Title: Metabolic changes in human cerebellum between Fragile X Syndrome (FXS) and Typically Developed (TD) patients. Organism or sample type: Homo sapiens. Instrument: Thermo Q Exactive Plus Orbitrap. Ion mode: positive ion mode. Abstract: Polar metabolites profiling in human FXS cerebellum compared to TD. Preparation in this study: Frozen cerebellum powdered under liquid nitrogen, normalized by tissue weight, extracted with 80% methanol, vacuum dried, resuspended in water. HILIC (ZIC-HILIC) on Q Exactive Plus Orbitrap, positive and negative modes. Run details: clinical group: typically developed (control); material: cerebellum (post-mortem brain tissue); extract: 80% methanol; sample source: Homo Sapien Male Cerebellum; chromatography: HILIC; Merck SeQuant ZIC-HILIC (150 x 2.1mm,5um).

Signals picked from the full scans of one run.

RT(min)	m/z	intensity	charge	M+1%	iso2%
1.54	129.055	2.6e4	-	-	-
1.54	242.175	2.3e4	-	-	-
1.54	286.212	2.3e4	-	-	-
1.54	225.123	2.2e4	-	-	-
1.54	100.040	2.0e4	-	-	-
1.57	89.080	2.4e5	-	-	-
1.57	237.196	1.1e5	-	-	-
1.57	199.217	7.0e4	-	-	-
1.57	128.071	2.6e4	-	-	-
1.57	170.065	2.4e4	-	-	-
1.57	201.160	2.3e4	-	-	-
1.57	181.122	2.2e4	-	-	-
1.57	159.157	1.9e4	-	-	-
1.57	168.113	1.7e4	-	-	-
1.59	667.642	2.7e4	-	-	-
1.59	205.086	2.6e4	-	-	-
1.59	152.071	2.3e4	-	-	-
1.59	144.102	2.1e4	-	-	-
1.59	78.956	2.0e4	-	-	-
1.62	152.107	2.9e4	-	-	-
1.62	143.118	2.6e4	-	-	-
1.62	159.169	2.5e4	-	-	-
1.62	200.165	2.3e4	-	-	-
1.62	149.060	2.3e4	-	-	-
1.62	220.040	2.2e4	-	-	-
1.62	198.149	2.1e4	-	-	-
1.62	154.123	1.8e4	-	-	-
1.64	176.144	2.1e4	-	-	-
1.64	87.056	2.1e4	-	-	-
1.64	150.007	2.1e4	-	-	-
1.64	610.576	1.9e4	-	-	-
1.64	448.363	1.8e4	-	-	-
1.64	222.149	1.8e4	-	-	-
1.66	126.066	2.6e4	-	-	-
1.66	110.097	2.4e4	-	-	-
1.66	189.122	2.1e4	-	-	-
1.66	168.123	1.9e4	-	-	-
1.69	209.154	2.3e4	-	-	-
1.69	166.098	2.3e4	-	-	-
1.71	122.072	3.4e4	-	-	-
1.71	209.069	2.4e4	-	-	-
1.71	118.069	2.4e4	-	-	-
1.71	155.107	2.3e4	-	-	-
1.71	168.102	1.8e4	-	-	-
1.74	115.954	2.9e4	-	-	-
1.74	173.165	2.6e4	-	-	-
1.74	198.185	2.5e4	-	-	-
1.74	123.079	2.2e4	-	-	-
1.74	433.254	2.2e4	-	-	-
1.74	822.752	1.8e4	-	-	-
1.74	223.169	1.5e4	-	-	-
1.76	192.138	2.8e4	-	-	-
1.76	258.170	2.4e4	-	-	-
1.76	116.962	2.1e4	-	-	-
1.76	256.176	2.1e4	-	-	-
1.76	153.091	1.9e4	-	-	-
1.79	334.172	2.5e4	-	-	-
1.81	129.066	2.5e4	-	-	-
1.81	227.176	1.9e4	-	-	-
1.84	808.665	5.2e4	-	-	-
1.84	212.106	4.9e4	-	-	-
1.86	520.355	1.3e5	1	47	-
1.86	826.676	6.8e4	1	50	-
1.86	810.681	6.7e4	-	-	-
1.86	890.638	4.3e4	-	-	-
1.88	577.519	1.6e5	1	44	-
1.88	840.574	1.2e5	1	41	-
1.88	850.251	9.8e4	-	-	-
1.88	854.575	9.5e4	-	-	-
1.88	489.358	9.4e4	-	-	-
1.88	812.543	8.8e4	1	55	-
1.88	599.504	8.7e4	-	-	-
1.88	503.373	8.5e4	-	-	-
1.88	403.299	8.1e4	-	-	-
1.88	212.087	7.7e4	-	-	-
1.88	459.346	7.4e4	-	-	-
1.88	417.315	6.7e4	-	-	-
1.88	814.558	6.5e4	1	66	-
1.88	364.342	6.5e4	-	-	-
1.88	605.550	6.5e4	1	56	-
1.88	902.575	6.2e4	-	-	-
1.88	473.362	6.0e4	-	-	-
1.88	357.278	6.0e4	-	-	-
1.88	625.519	5.8e4	-	-	-
1.88	378.358	5.5e4	-	-	-
1.88	882.605	5.4e4	-	-	-
1.88	924.269	4.7e4	-	-	-
1.88	358.243	4.6e4	-	-	-
1.88	582.207	4.3e4	-	-	-
1.88	603.535	4.0e4	-	-	-
1.88	828.691	3.1e4	-	-	-
1.88	223.119	2.6e4	-	-	-
1.91	762.528	2.1e5	1	43	-
1.91	776.232	1.9e5	1	77	56
1.91	372.293	1.6e5	1	21	-
1.91	851.252	8.7e4	1	80	-
1.91	445.331	8.3e4	-	-	-
1.91	887.564	7.1e4	1	60	-
1.91	876.559	6.9e4	-	-	-
1.91	816.574	6.8e4	-	-	-
1.91	290.189	6.5e4	-	-	-
1.91	517.389	5.7e4	-	-	-
1.91	932.622	5.5e4	-	-	-
1.91	828.556	5.1e4	-	-	-
1.91	434.780	4.8e4	-	-	-
1.91	372.257	4.6e4	-	-	-
1.91	344.227	4.4e4	-	-	-
1.91	408.368	4.3e4	-	-	-
1.91	579.534	4.0e4	-	-	-
1.91	430.280	3.9e4	-	-	-
1.91	810.527	3.8e4	-	-	-
1.91	78.723	3.5e4	-	-	-
1.91	87.839	3.2e4	-	-	-
1.91	431.330	3.2e4	-	-	-
1.91	350.327	3.2e4	-	-	-
1.91	389.283	2.9e4	-	-	-
1.93	463.131	2.0e5	1	43	31
1.93	223.064	1.8e5	-	-	-
1.93	297.082	1.8e5	-	-	-
1.93	480.157	1.4e5	1	36	-
1.93	445.120	1.3e5	1	41	-
1.93	344.262	9.6e4	-	-	-
1.93	610.184	7.3e4	1	54	-
1.93	551.503	7.3e4	-	-	-
1.93	556.361	7.0e4	-	-	-
1.93	190.072	6.6e4	-	-	-
1.93	149.045	4.8e4	-	-	-
1.93	508.189	4.6e4	-	-	-
1.93	88.079	4.0e4	-	-	-
1.93	355.070	4.0e4	-	-	-
1.93	856.588	3.7e4	-	-	-
1.93	113.112	3.4e4	-	-	-
1.96	389.112	1.7e5	1	29	-
1.96	430.244	1.5e5	-	-	-
1.96	293.191	1.4e5	-	-	-
1.96	300.199	1.2e5	-	-	-
1.96	677.460	9.1e4	-	-	-
1.96	536.165	7.6e4	1	39	-
1.96	480.405	7.0e4	-	-	-
1.96	256.850	6.2e4	-	-	-
1.96	511.303	5.9e4	-	-	-
1.96	826.538	5.4e4	-	-	-
1.96	303.232	5.2e4	-	-	-
1.96	686.201	3.2e4	-	-	-
1.98	295.227	8.9e4	-	-	-
1.98	431.384	8.3e4	-	-	-
1.98	342.300	7.9e4	-	-	-
1.98	113.060	7.4e4	-	-	-
1.98	498.416	6.2e4	-	-	-
1.98	496.400	5.8e4	-	-	-
1.98	632.401	5.7e4	-	-	-
1.98	356.279	5.6e4	-	-	-
1.98	806.569	4.9e4	-	-	-
1.98	352.321	4.2e4	-	-	-
1.98	294.207	3.0e4	-	-	-
2.01	406.295	1.4e5	-	-	-
2.01	500.379	1.3e5	-	-	-
2.01	283.169	1.3e5	-	-	-
2.01	330.264	1.2e5	-	-	-
2.01	382.295	1.0e5	-	-	-
2.01	314.269	9.9e4	-	-	-
2.01	328.226	8.6e4	-	-	-
2.01	304.175	7.2e4	-	-	-
2.01	219.174	6.8e4	-	-	-
2.01	416.228	6.5e4	-	-	-
2.01	338.342	6.5e4	-	-	-
2.01	438.128	6.3e4	-	-	-
2.01	647.459	6.2e4	-	-	-
2.01	286.238	6.2e4	-	-	-
2.01	279.232	5.3e4	-	-	-
2.01	308.280	4.4e4	-	-	-
2.01	558.421	4.3e4	-	-	-
2.01	488.301	4.2e4	-	-	-
2.01	385.274	4.0e4	-	-	-
2.01	267.195	3.7e4	-	-	-
2.01	205.086	3.2e4	-	-	-
2.01	810.753	2.7e4	-	-	-
2.03	246.152	2.4e5	-	-	-
2.03	358.295	1.3e5	-	-	-
2.03	294.228	9.4e4	-	-	-
2.03	760.585	9.2e4	1	43	-
2.03	297.243	8.6e4	-	-	-
2.03	360.311	7.1e4	-	-	-
2.03	734.570	6.3e4	-	-	-
2.03	124.087	5.8e4	-	-	-
2.03	251.201	4.8e4	-	-	-
2.03	316.285	4.6e4	-	-	-
2.03	396.274	3.4e4	-	-	-
2.03	278.248	3.0e4	-	-	-
2.05	442.337	1.9e5	-	-	-
2.05	243.183	1.8e5	2	27	-
2.05	398.290	1.5e5	1	24	-
2.05	422.290	1.1e5	-	-	-
2.05	530.391	7.7e4	-	-	-
2.05	177.055	6.5e4	-	-	-
2.05	574.313	5.5e4	-	-	-
2.05	424.306	5.4e4	-	-	-
2.05	485.333	4.0e4	-	-	-
2.05	213.123	3.5e4	-	-	-
2.05	225.149	3.2e4	-	-	-
2.05	211.169	2.9e4	-	-	-
2.08	269.211	1.5e5	-	-	-
2.08	384.295	1.2e5	-	-	-
2.08	666.434	1.1e5	-	-	-
2.08	703.575	1.0e5	1	44	-
2.08	332.279	9.7e4	-	-	-
2.08	361.274	8.9e4	-	-	-
2.08	374.290	5.9e4	-	-	-
2.08	438.285	5.8e4	-	-	-
2.08	212.106	5.2e4	-	-	-
2.08	101.060	5.0e4	-	-	-
2.08	232.137	4.9e4	-	-	-
2.08	367.269	4.8e4	-	-	-
2.08	346.259	4.5e4	-	-	-
2.08	122.086	2.9e4	-	-	-
2.10	228.196	2.3e5	-	-	-
2.10	163.075	1.4e5	-	-	-
2.10	172.170	1.2e5	-	-	-
2.10	341.305	1.1e5	-	-	-
2.10	239.128	9.8e4	-	-	-
2.10	414.285	9.0e4	-	-	-
2.10	621.303	8.9e4	-	-	-
2.10	98.985	8.8e4	-	-	-
2.10	255.159	8.7e4	-	-	-
2.10	258.116	8.4e4	-	-	-
2.10	646.392	8.0e4	-	-	-
2.10	155.047	6.8e4	-	-	-
2.10	339.289	6.7e4	-	-	-
2.10	273.254	6.5e4	-	-	-
2.10	546.282	6.3e4	-	-	-
2.10	603.293	6.1e4	-	-	-
2.10	548.298	6.1e4	-	-	-
2.10	638.403	5.8e4	-	-	-
2.10	284.186	5.8e4	-	-	-
2.10	623.317	5.6e4	-	-	-
2.10	192.138	5.1e4	-	-	-
2.10	599.319	5.1e4	-	-	-
2.10	302.196	4.5e4	-	-	-
2.10	330.227	4.0e4	-	-	-
2.10	212.118	3.9e4	-	-	-
2.10	159.157	3.3e4	-	-	-
2.10	533.541	2.9e4	-	-	-
2.10	123.117	2.9e4	-	-	-
2.13	174.131	2.4e5	-	-	-
2.13	331.205	2.4e5	1	19	-
2.13	300.217	1.8e5	-	-	-
2.13	576.157	1.8e5	1	38	55
2.13	482.324	1.8e5	1	31	-
2.13	568.340	1.1e5	1	38	-
2.13	581.309	8.8e4	-	-	-
2.13	618.361	8.7e4	-	-	-
2.13	438.298	8.7e4	-	-	-
2.13	610.371	8.6e4	-	-	-
2.13	466.329	8.6e4	-	-	-
2.13	326.254	8.3e4	-	-	-
2.13	400.306	7.9e4	-	-	-
2.13	498.283	7.8e4	-	-	-
2.13	596.356	7.3e4	-	-	-
2.13	502.293	6.9e4	-	-	-
2.13	218.121	6.7e4	-	-	-
2.13	313.274	6.4e4	-	-	-
2.13	430.280	3.9e4	-	-	-
2.13	440.301	3.6e4	-	-	-
2.13	93.041	3.3e4	-	-	-
2.15	480.308	1.5e5	1	27	-
2.15	555.293	1.4e5	1	30	-
2.15	573.304	1.3e5	-	-	-
2.15	272.131	9.7e4	-	-	-
2.15	214.180	8.0e4	-	-	-
2.15	272.186	7.9e4	-	-	-
2.15	272.222	6.0e4	-	-	-
2.15	313.237	5.0e4	-	-	-
2.15	181.122	3.0e4	-	-	-
2.15	288.217	2.8e4	-	-	-
2.15	106.053	2.7e4	-	-	-
2.15	172.146	2.4e4	-	-	-
2.15	180.160	2.2e4	-	-	-
2.18	544.340	2.1e5	1	31	14
2.18	454.293	1.7e5	1	27	-
2.18	520.339	7.0e4	-	-	-
2.18	386.275	5.5e4	-	-	-
2.18	185.201	4.4e4	-	-	-
2.18	537.366	4.3e4	-	-	-
2.18	149.060	4.0e4	-	-	-
2.18	200.165	3.9e4	-	-	-
2.18	626.329	3.7e4	-	-	-
2.18	97.065	3.7e4	-	-	-
2.18	190.126	3.1e4	-	-	-
2.18	216.159	2.6e4	-	-	-
2.18	796.738	2.4e4	-	-	-
2.20	342.249	7.1e4	-	-	-
2.20	567.377	6.6e4	-	-	-
2.20	184.073	6.3e4	-	-	-
2.20	518.322	5.3e4	-	-	-
2.20	258.206	4.7e4	-	-	-
2.20	139.112	4.0e4	-	-	-
2.20	241.180	3.6e4	-	-	-
2.20	258.170	3.4e4	-	-	-
2.20	120.102	3.4e4	-	-	-
2.20	510.355	3.0e4	-	-	-
2.20	298.222	2.9e4	-	-	-
2.23	494.324	2.1e5	1	29	-
2.23	352.233	9.0e4	-	-	-
2.23	372.259	8.7e4	-	-	-
2.23	216.196	8.0e4	-	-	-
2.23	416.300	6.8e4	-	-	-
2.23	281.196	6.7e4	-	-	-
2.23	123.081	6.1e4	-	-	-
2.23	274.201	3.9e4	-	-	-
2.23	195.138	3.7e4	-	-	-
2.23	119.090	3.6e4	-	-	-
2.23	225.196	3.1e4	-	-	-
2.23	183.149	2.9e4	-	-	-
2.23	290.196	2.7e4	-	-	-
2.23	121.101	2.7e4	-	-	-
2.25	88.022	2.3e5	-	-	-
2.25	376.306	2.0e5	1	25	-
2.25	371.327	1.3e5	-	-	-
2.25	348.274	9.6e4	-	-	-
2.25	183.102	4.9e4	-	-	-
2.25	272.258	4.4e4	-	-	-
2.25	311.206	4.3e4	-	-	-
2.25	267.195	2.2e4	-	-	-
2.27	328.233	9.9e4	-	-	-
2.27	476.307	7.4e4	-	-	-
2.27	237.170	7.4e4	-	-	-
2.27	360.201	5.1e4	-	-	-
2.27	279.137	3.9e4	-	-	-
2.27	155.107	3.5e4	-	-	-
2.27	669.622	3.4e4	-	-	-
2.27	113.112	2.9e4	-	-	-
2.27	193.122	2.6e4	-	-	-
2.30	468.308	2.1e5	1	18	-
2.30	432.280	1.3e5	-	-	-
2.30	267.180	1.0e5	-	-	-
2.30	358.243	5.8e4	-	-	-
2.30	198.185	5.8e4	-	-	-
2.30	305.153	4.4e4	-	-	-
2.30	495.379	3.8e4	-	-	-
2.30	136.112	3.7e4	-	-	-
2.30	853.804	3.2e4	-	-	-
2.30	336.311	2.9e4	-	-	-
2.30	75.094	2.9e4	-	-	-
2.30	304.175	2.8e4	-	-	-
2.30	279.101	2.7e4	-	-	-
2.32	193.144	1.2e5	-	-	-
2.32	736.927	1.1e5	2	103	-
2.32	240.232	1.1e5	-	-	-
2.32	314.217	7.0e4	-	-	-
2.32	212.105	6.0e4	-	-	-
2.32	279.170	5.9e4	-	-	-
2.32	190.090	5.8e4	-	-	-
2.32	206.083	4.9e4	-	-	-
2.32	136.087	3.1e4	-	-	-
2.32	153.139	3.0e4	-	-	-
2.32	227.164	2.9e4	-	-	-
2.32	881.834	2.5e4	-	-	-
2.32	639.611	2.4e4	-	-	-
2.35	223.154	1.6e5	-	-	-
2.35	292.202	1.3e5	-	-	-
2.35	773.946	4.4e4	2	125	-
2.35	432.295	3.1e4	-	-	-
2.37	245.186	1.2e5	-	-	-
2.37	253.165	6.9e4	-	-	-
2.37	316.175	3.2e4	-	-	-
2.37	141.091	2.7e4	-	-	-
2.37	202.144	2.3e4	-	-	-
2.40	218.085	2.2e5	-	-	-
2.40	212.165	2.0e5	-	-	-
2.40	230.175	1.7e5	-	-	-
2.40	283.175	1.5e5	-	-	-
2.40	184.060	1.1e5	-	-	-
2.40	578.339	9.0e4	-	-	-
2.40	73.025	9.0e4	-	-	-
2.40	315.264	7.0e4	-	-	-
2.40	390.285	5.4e4	-	-	-
2.40	342.239	4.6e4	-	-	-
2.40	200.128	3.4e4	-	-	-
2.40	285.200	3.0e4	-	-	-
2.40	211.133	2.8e4	-	-	-
2.42	238.107	2.4e5	-	-	-
2.42	534.312	2.0e5	1	25	-
2.42	256.175	1.6e5	-	-	-
2.42	466.316	1.6e5	-	-	-
2.42	265.155	1.3e5	-	-	-
2.42	209.139	1.2e5	-	-	-
2.42	176.074	1.1e5	-	-	-
2.42	198.149	1.1e5	-	-	-
2.42	172.133	9.6e4	-	-	-
2.42	936.520	9.2e4	2	109	-
2.42	304.212	8.3e4	-	-	-
2.42	728.604	8.2e4	1	53	-
2.42	334.113	7.1e4	-	-	-
2.42	186.076	7.0e4	-	-	-
2.42	216.159	6.8e4	-	-	-
2.42	710.593	6.8e4	-	-	-
2.42	120.081	6.7e4	-	-	-
2.42	651.353	6.5e4	-	-	-
2.42	359.290	6.3e4	-	-	-
2.42	745.250	6.2e4	-	-	-
